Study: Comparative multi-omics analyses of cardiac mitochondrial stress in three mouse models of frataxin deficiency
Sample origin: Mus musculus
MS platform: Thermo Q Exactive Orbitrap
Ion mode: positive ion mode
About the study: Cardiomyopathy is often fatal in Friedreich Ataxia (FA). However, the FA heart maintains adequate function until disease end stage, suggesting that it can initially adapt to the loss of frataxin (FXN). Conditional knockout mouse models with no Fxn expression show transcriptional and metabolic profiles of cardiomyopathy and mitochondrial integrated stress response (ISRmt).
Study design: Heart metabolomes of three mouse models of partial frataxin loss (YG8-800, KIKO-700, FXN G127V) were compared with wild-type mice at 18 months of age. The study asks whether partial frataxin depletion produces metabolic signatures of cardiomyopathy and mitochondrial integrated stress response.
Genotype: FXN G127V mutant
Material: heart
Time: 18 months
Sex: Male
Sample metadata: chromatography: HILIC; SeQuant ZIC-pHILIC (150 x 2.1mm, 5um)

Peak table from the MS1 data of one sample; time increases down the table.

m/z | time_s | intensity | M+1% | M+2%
369.112 | 408 | 5.8e4 | - | -
227.070 | 408 | 4.6e4 | - | -
245.060 | 408 | 4.3e4 | - | -
181.020 | 408 | 3.7e4 | - | -
201.124 | 408 | 3.7e4 | - | -
326.029 | 408 | 3.2e4 | - | -
403.049 | 408 | 2.7e4 | - | -
127.061 | 408 | 2.6e4 | - | -
118.123 | 409 | 3.0e5 | - | -
304.223 | 409 | 2.6e5 | 15 | -
149.060 | 409 | 1.2e5 | - | -
98.058 | 409 | 1.1e5 | - | -
305.081 | 409 | 9.4e4 | - | -
368.039 | 409 | 7.7e4 | - | -
179.995 | 409 | 6.5e4 | - | -
330.037 | 409 | 6.2e4 | - | -
197.136 | 409 | 4.8e4 | - | -
291.101 | 409 | 3.7e4 | - | -
198.011 | 409 | 3.4e4 | - | -
208.082 | 409 | 3.1e4 | - | -
123.040 | 409 | 2.9e4 | - | -
176.107 | 409 | 2.4e4 | - | -
116.107 | 411 | 1.7e5 | - | -
286.086 | 411 | 1.2e5 | - | -
270.059 | 411 | 6.4e4 | - | -
352.062 | 411 | 6.2e4 | - | -
316.223 | 411 | 6.0e4 | - | -
259.104 | 411 | 4.6e4 | - | -
172.116 | 411 | 4.2e4 | - | -
364.017 | 411 | 3.8e4 | - | -
832.239 | 411 | 3.8e4 | - | -
179.126 | 411 | 3.6e4 | - | -
152.057 | 411 | 3.2e4 | - | -
145.134 | 411 | 3.1e4 | - | -
94.045 | 411 | 2.7e4 | - | -
85.028 | 412 | 2.0e5 | - | -
207.081 | 412 | 8.5e4 | - | -
290.105 | 412 | 5.8e4 | - | -
304.008 | 412 | 5.6e4 | - | -
297.007 | 412 | 5.1e4 | - | -
139.087 | 412 | 4.8e4 | - | -
107.070 | 412 | 4.0e4 | - | -
254.996 | 412 | 3.0e4 | - | -
263.032 | 413 | 6.1e4 | - | -
171.138 | 413 | 4.6e4 | - | -
225.196 | 413 | 3.7e4 | - | -
100.112 | 415 | 1.0e5 | - | -
100.039 | 415 | 6.2e4 | - | -
209.052 | 415 | 5.7e4 | - | -
322.006 | 415 | 3.0e4 | - | -
281.030 | 416 | 8.7e4 | - | -
184.003 | 416 | 7.2e4 | - | -
394.063 | 416 | 7.0e4 | - | -
376.154 | 416 | 2.6e4 | - | -
204.106 | 417 | 3.3e5 | - | -
122.547 | 417 | 1.3e5 | - | -
334.055 | 417 | 1.1e5 | - | -
115.050 | 417 | 6.7e4 | - | -
146.053 | 417 | 3.4e4 | - | -
167.031 | 418 | 2.2e5 | - | -
102.091 | 418 | 1.5e5 | - | -
318.078 | 418 | 1.0e5 | - | -
302.091 | 418 | 1.0e5 | - | -
384.094 | 418 | 3.3e4 | - | -
277.101 | 420 | 2.6e5 | - | -
184.064 | 420 | 1.9e5 | - | -
429.221 | 420 | 1.3e5 | - | -
286.114 | 420 | 1.2e5 | - | -
132.096 | 420 | 1.1e5 | - | -
389.151 | 420 | 7.0e4 | - | -
222.061 | 420 | 3.9e4 | - | -
394.113 | 420 | 3.0e4 | - | -
343.118 | 421 | 3.0e5 | - | -
293.079 | 421 | 2.8e5 | - | -
271.097 | 421 | 2.6e5 | - | -
176.066 | 421 | 1.7e5 | - | -
342.170 | 421 | 1.6e5 | - | -
187.069 | 421 | 1.3e5 | - | -
444.270 | 421 | 1.1e5 | - | -
348.174 | 421 | 7.0e4 | - | -
345.187 | 421 | 6.7e4 | - | -
106.086 | 421 | 3.2e4 | - | -
368.116 | 421 | 2.5e4 | - | -
84.064 | 422 | 3.2e5 | - | -
100.112 | 422 | 1.4e5 | - | -
364.152 | 422 | 1.1e5 | - | -
405.128 | 422 | 8.2e4 | - | -
361.164 | 422 | 6.8e4 | - | -
252.101 | 422 | 6.0e4 | - | -
174.076 | 422 | 3.0e4 | - | -
131.090 | 422 | 2.9e4 | - | -
172.113 | 422 | 2.6e4 | - | -
193.155 | 423 | 1.9e5 | - | -
242.079 | 423 | 1.7e5 | - | -
204.833 | 423 | 1.1e5 | - | -
308.108 | 423 | 9.7e4 | - | -
208.057 | 423 | 7.2e4 | - | -
343.184 | 423 | 3.2e4 | - | -
178.123 | 425 | 2.9e5 | - | -
204.199 | 425 | 1.4e5 | - | -
257.117 | 425 | 9.8e4 | - | -
204.085 | 425 | 9.6e4 | - | -
327.008 | 425 | 3.3e4 | - | -
118.081 | 426 | 3.2e5 | - | -
118.079 | 426 | 1.2e5 | - | -
133.099 | 426 | 9.7e4 | - | -
134.106 | 426 | 8.0e4 | - | -
204.164 | 426 | 7.9e4 | - | -
134.027 | 426 | 6.0e4 | - | -
163.050 | 427 | 5.3e4 | - | -
186.113 | 428 | 2.6e5 | - | -
204.156 | 428 | 1.1e5 | - | -
364.245 | 428 | 8.6e4 | - | -
241.103 | 428 | 6.3e4 | - | -
520.133 | 428 | 5.7e4 | - | -
504.155 | 428 | 5.5e4 | - | -
354.078 | 428 | 5.3e4 | - | -
420.331 | 428 | 4.3e4 | - | -
137.059 | 428 | 2.5e4 | - | -
452.034 | 428 | 2.5e4 | - | -
118.101 | 430 | 9.4e4 | - | -
427.077 | 430 | 7.8e4 | - | -
118.096 | 430 | 7.5e4 | - | -
181.095 | 430 | 7.1e4 | - | -
180.066 | 430 | 6.1e4 | - | -
216.054 | 430 | 6.0e4 | - | -
209.092 | 430 | 4.6e4 | - | -
273.121 | 430 | 4.3e4 | - | -
156.042 | 431 | 2.2e5 | - | -
346.234 | 431 | 1.8e5 | - | -
137.040 | 431 | 1.4e5 | - | -
152.107 | 431 | 1.3e5 | - | -
433.082 | 431 | 1.2e5 | - | -
137.050 | 431 | 1.1e5 | - | -
303.191 | 431 | 8.7e4 | - | -
133.134 | 431 | 8.1e4 | - | -
308.047 | 431 | 7.9e4 | - | -
177.137 | 431 | 6.5e4 | - | -
349.029 | 431 | 5.4e4 | - | -
142.050 | 431 | 3.9e4 | - | -
139.053 | 431 | 3.2e4 | - | -
392.105 | 432 | 2.6e5 | 28 | -
313.052 | 432 | 2.4e5 | - | -
136.076 | 432 | 1.8e5 | - | -
299.092 | 432 | 1.1e5 | - | -
526.146 | 432 | 8.0e4 | - | -
154.053 | 432 | 7.0e4 | - | -
137.053 | 432 | 5.9e4 | - | -
340.068 | 432 | 5.4e4 | - | -
510.168 | 432 | 4.5e4 | - | -
152.057 | 432 | 3.7e4 | - | -
390.162 | 432 | 3.6e4 | - | -
408.149 | 433 | 3.0e5 | 18 | -
449.059 | 433 | 1.8e5 | - | -
367.056 | 433 | 1.1e5 | - | -
581.133 | 433 | 7.8e4 | - | -
229.166 | 433 | 7.4e4 | - | -
159.027 | 433 | 7.3e4 | - | -
351.078 | 433 | 6.5e4 | - | -
684.203 | 433 | 6.0e4 | - | -
264.082 | 433 | 5.6e4 | - | -
794.226 | 433 | 4.5e4 | - | -
532.162 | 433 | 4.0e4 | - | -
502.158 | 433 | 3.7e4 | - | -
635.137 | 435 | 1.4e5 | - | -
270.085 | 435 | 8.5e4 | - | -
657.118 | 435 | 5.8e4 | - | -
184.097 | 435 | 4.6e4 | - | -
610.184 | 435 | 4.4e4 | - | -
288.192 | 435 | 3.9e4 | - | -
434.083 | 435 | 3.2e4 | - | -
196.035 | 435 | 3.1e4 | - | -
118.399 | 435 | 2.9e4 | - | -
242.100 | 436 | 3.1e5 | - | -
138.043 | 436 | 2.9e5 | - | -
178.072 | 436 | 2.6e5 | - | -
119.083 | 436 | 2.5e5 | - | -
202.108 | 436 | 1.0e5 | - | -
619.159 | 436 | 7.3e4 | 27 | -
283.114 | 436 | 7.2e4 | - | -
575.124 | 436 | 6.3e4 | - | -
309.042 | 436 | 5.7e4 | - | -
394.103 | 436 | 4.5e4 | - | -
269.107 | 436 | 3.9e4 | - | -
760.220 | 436 | 3.5e4 | - | -
310.128 | 436 | 3.3e4 | - | -
128.046 | 436 | 3.2e4 | - | -
328.138 | 437 | 1.1e5 | - | -
314.146 | 437 | 1.0e5 | - | -
365.228 | 437 | 7.8e4 | - | -
160.062 | 437 | 5.4e4 | - | -
216.143 | 437 | 5.3e4 | - | -
164.071 | 437 | 4.8e4 | - | -
191.151 | 437 | 3.7e4 | - | -
165.066 | 437 | 3.4e4 | - | -
181.064 | 437 | 3.1e4 | - | -
311.127 | 438 | 5.6e4 | - | -
292.067 | 438 | 3.9e4 | - | -
144.138 | 438 | 3.3e4 | - | -
259.190 | 438 | 3.2e4 | - | -
